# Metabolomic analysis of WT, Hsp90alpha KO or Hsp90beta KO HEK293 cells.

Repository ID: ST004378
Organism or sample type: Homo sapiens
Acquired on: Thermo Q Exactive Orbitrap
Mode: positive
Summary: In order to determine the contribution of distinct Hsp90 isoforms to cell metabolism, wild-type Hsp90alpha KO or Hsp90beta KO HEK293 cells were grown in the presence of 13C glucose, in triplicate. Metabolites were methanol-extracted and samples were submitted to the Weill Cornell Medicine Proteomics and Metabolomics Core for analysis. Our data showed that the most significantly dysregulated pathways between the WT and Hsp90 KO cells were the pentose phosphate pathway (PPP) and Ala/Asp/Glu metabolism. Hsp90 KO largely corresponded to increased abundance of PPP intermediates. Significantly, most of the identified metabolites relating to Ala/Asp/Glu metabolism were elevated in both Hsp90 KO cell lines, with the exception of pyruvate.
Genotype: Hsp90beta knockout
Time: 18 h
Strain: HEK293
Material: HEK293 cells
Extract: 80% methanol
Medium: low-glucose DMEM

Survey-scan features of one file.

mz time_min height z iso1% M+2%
147.106 15.20 1.2e5 - - -
289.053 15.20 9.9e4 - - -
512.100 15.20 3.2e4 - - -
99.092 15.20 3.1e4 - - -
147.102 15.20 2.7e4 - - -
293.218 15.22 1.7e5 1 14 -
358.200 15.22 1.7e5 1 14 -
493.128 15.22 1.5e5 - - -
639.234 15.22 3.6e4 - - -
413.177 15.22 2.8e4 - - -
84.081 15.24 3.6e5 1 6 -
191.077 15.24 1.4e5 - - -
387.030 15.24 8.1e4 - - -
291.113 15.24 5.6e4 - - -
89.107 15.24 4.5e4 - - -
158.096 15.24 4.5e4 - - -
140.107 15.24 3.6e4 - - -
327.079 15.24 2.8e4 - - -
148.110 15.26 1.8e5 - - -
513.130 15.26 5.0e4 - - -
324.063 15.26 2.9e4 - - -
454.196 15.26 2.7e4 - - -
446.083 15.28 2.0e5 1 20 11
570.207 15.28 9.0e4 1 33 -
328.075 15.28 8.3e4 - - -
452.198 15.28 7.8e4 - - -
329.068 15.28 4.7e4 - - -
130.090 15.28 4.6e4 - - -
174.112 15.28 3.8e4 - - -
150.091 15.28 3.0e4 - - -
306.093 15.30 1.5e5 1 14 -
263.087 15.30 2.8e4 - - -
305.171 15.35 3.1e4 - - -
673.112 15.37 5.5e4 1 58 -
364.049 15.39 1.8e5 - - -
670.102 15.41 2.3e5 1 27 27
675.119 15.41 1.7e5 1 28 -
692.086 15.41 4.6e4 - - -
469.122 15.41 4.6e4 - - -
172.097 15.41 4.1e4 - - -
697.102 15.41 3.9e4 - - -
362.043 15.41 3.9e4 - - -
76.076 15.43 4.9e4 - - -
360.036 15.43 3.1e4 - - -
466.112 15.45 5.0e4 - - -
568.009 15.45 4.9e4 - - -
648.960 15.45 3.4e4 - - -
581.004 15.45 3.2e4 - - -
586.021 15.45 2.8e4 - - -
545.981 15.47 2.7e5 - - -
550.997 15.47 1.8e5 1 26 -
586.993 15.47 7.6e4 1 32 31
592.010 15.47 6.0e4 1 37 -
562.993 15.47 5.8e4 - - -
568.993 15.47 4.0e4 - - -
566.961 15.47 3.7e4 - - -
626.990 15.47 3.0e4 - - -
528.011 15.49 2.5e5 - - -
541.024 15.49 9.8e4 - - -
546.040 15.49 7.0e4 1 24 -
563.977 15.49 6.2e4 - - -
643.943 15.49 5.5e4 - - -
561.943 15.49 4.4e4 - - -
602.970 15.49 3.7e4 - - -
607.988 15.49 2.7e4 - - -
152.056 15.52 7.7e4 - - -
102.124 15.52 4.2e4 - - -
175.110 15.54 1.1e5 - - -
549.994 15.54 3.6e4 - - -
146.154 15.54 3.1e4 - - -
547.987 15.56 6.0e4 - - -
548.991 15.56 5.8e4 - - -
621.973 15.56 4.1e4 - - -
269.976 15.56 3.1e4 - - -
698.109 15.58 1.2e5 1 34 28
567.963 15.58 4.8e4 - - -
546.985 15.58 4.1e4 - - -
572.979 15.58 3.7e4 - - -
143.118 15.58 2.9e4 - - -
171.138 15.58 2.8e4 - - -
175.125 15.60 1.3e5 - - -
703.125 15.60 8.3e4 - - -
175.111 15.62 2.1e5 - - -
175.108 15.62 7.8e4 - - -
170.096 15.62 5.7e4 - - -
70.065 15.62 4.9e4 - - -
386.206 15.62 4.1e4 - - -
191.164 15.62 4.0e4 - - -
171.102 15.62 2.9e4 - - -
176.116 15.64 3.9e5 - - -
175.113 15.64 1.8e5 - - -
259.190 15.64 4.3e4 - - -
357.074 15.64 3.3e4 - - -
536.165 15.64 3.1e4 - - -
191.128 15.64 2.8e4 - - -
157.108 15.64 2.7e4 - - -
158.092 15.66 2.4e5 - - -
701.118 15.66 3.9e4 - - -
149.060 15.66 3.6e4 - - -
172.169 15.66 3.2e4 - - -
134.071 15.66 2.9e4 - - -
720.089 15.66 2.8e4 - - -
219.083 15.68 1.1e5 - - -
349.230 15.68 8.7e4 - - -
193.143 15.68 5.2e4 - - -
181.163 15.68 5.0e4 - - -
156.102 15.68 3.9e4 - - -
295.077 15.71 2.9e5 1 7 -
130.097 15.71 1.7e5 - - -
317.059 15.71 1.1e5 - - -
179.090 15.71 4.5e4 - - -
127.098 15.71 4.2e4 - - -
371.212 15.71 2.9e4 - - -
170.081 15.71 2.9e4 - - -
415.036 15.73 5.3e4 - - -
89.115 15.73 3.3e4 - - -
153.102 15.73 3.2e4 - - -
319.119 15.73 3.0e4 - - -
213.075 15.73 3.0e4 - - -
126.091 15.75 4.0e4 - - -
392.129 15.75 4.0e4 - - -
108.057 15.75 3.0e4 - - -
138.091 15.79 6.3e4 - - -
761.172 15.81 3.7e4 - - -
291.640 15.81 2.9e4 - - -
609.104 15.83 1.4e5 - - -
410.026 15.83 5.8e4 - - -
755.152 15.83 4.7e4 - - -
601.077 15.83 4.6e4 1 47 -
607.098 15.83 4.6e4 - - -
587.061 15.83 3.0e4 - - -
405.009 15.85 2.2e5 - - -
422.035 15.85 1.5e5 - - -
603.084 15.85 7.1e4 - - -
608.040 15.85 3.0e4 - - -
186.112 15.85 2.7e4 - - -
604.088 15.88 2.9e5 1 16 24
603.023 15.88 1.4e5 1 23 -
609.043 15.88 1.2e5 1 17 -
614.060 15.88 5.8e4 - - -
427.052 15.88 4.7e4 - - -
625.004 15.88 4.4e4 - - -
581.041 15.88 4.0e4 - - -
608.101 15.88 3.2e4 - - -
378.114 15.90 4.5e4 - - -
631.025 15.90 4.0e4 - - -
189.134 15.94 1.3e5 - - -
138.102 15.96 2.8e4 - - -
135.055 16.01 5.1e4 - - -
154.086 16.03 3.1e4 - - -
294.001 16.05 4.8e4 - - -
272.020 16.07 5.8e4 - - -
364.098 16.09 2.8e4 - - -
279.005 16.23 2.9e4 - - -
316.961 16.25 3.1e4 - - -
460.836 16.38 4.0e4 - - -
330.073 16.40 1.0e5 - - -
297.916 16.42 3.9e4 - - -
456.858 16.45 3.8e4 - - -
234.077 16.47 9.8e4 - - -
218.984 16.47 4.6e4 - - -
222.000 16.47 2.7e4 - - -
263.027 16.53 3.4e4 - - -
206.055 16.58 3.9e4 - - -
458.847 16.62 3.8e4 - - -
100.039 16.64 3.1e4 - - -
220.925 16.69 2.9e4 - - -
183.975 16.76 1.9e5 - - -
360.883 16.76 4.2e4 - - -
278.880 16.76 2.8e4 - - -
240.925 16.80 1.5e5 - - -
382.865 16.80 7.8e4 - - -
284.888 16.80 5.8e4 - - -
180.904 16.80 3.6e4 - - -
262.907 16.82 3.3e5 - - -
158.922 16.82 4.6e4 - - -
259.961 16.87 5.2e4 - - -
362.832 16.87 2.8e4 - - -
112.076 16.93 3.2e4 - - -
136.089 16.95 9.7e4 - - -
132.077 16.95 5.2e4 - - -
172.133 16.98 2.9e4 - - -
486.000 17.06 9.6e4 - - -
204.045 17.06 4.8e4 - - -
136.076 17.08 8.6e4 - - -
304.066 17.10 2.9e5 1 14 6
464.018 17.10 2.6e5 1 14 9
339.103 17.10 1.1e5 - - -
327.008 17.10 1.1e5 - - -
329.005 17.10 9.8e4 - - -
360.032 17.10 8.5e4 - - -
286.055 17.10 6.3e4 - - -
212.055 17.10 6.0e4 - - -
81.053 17.10 4.9e4 - - -
132.077 17.10 4.8e4 - - -
204.123 17.10 3.5e4 - - -
113.107 17.10 3.4e4 - - -
410.004 17.10 3.2e4 - - -
785.085 17.10 3.1e4 - - -
442.023 17.10 2.8e4 - - -
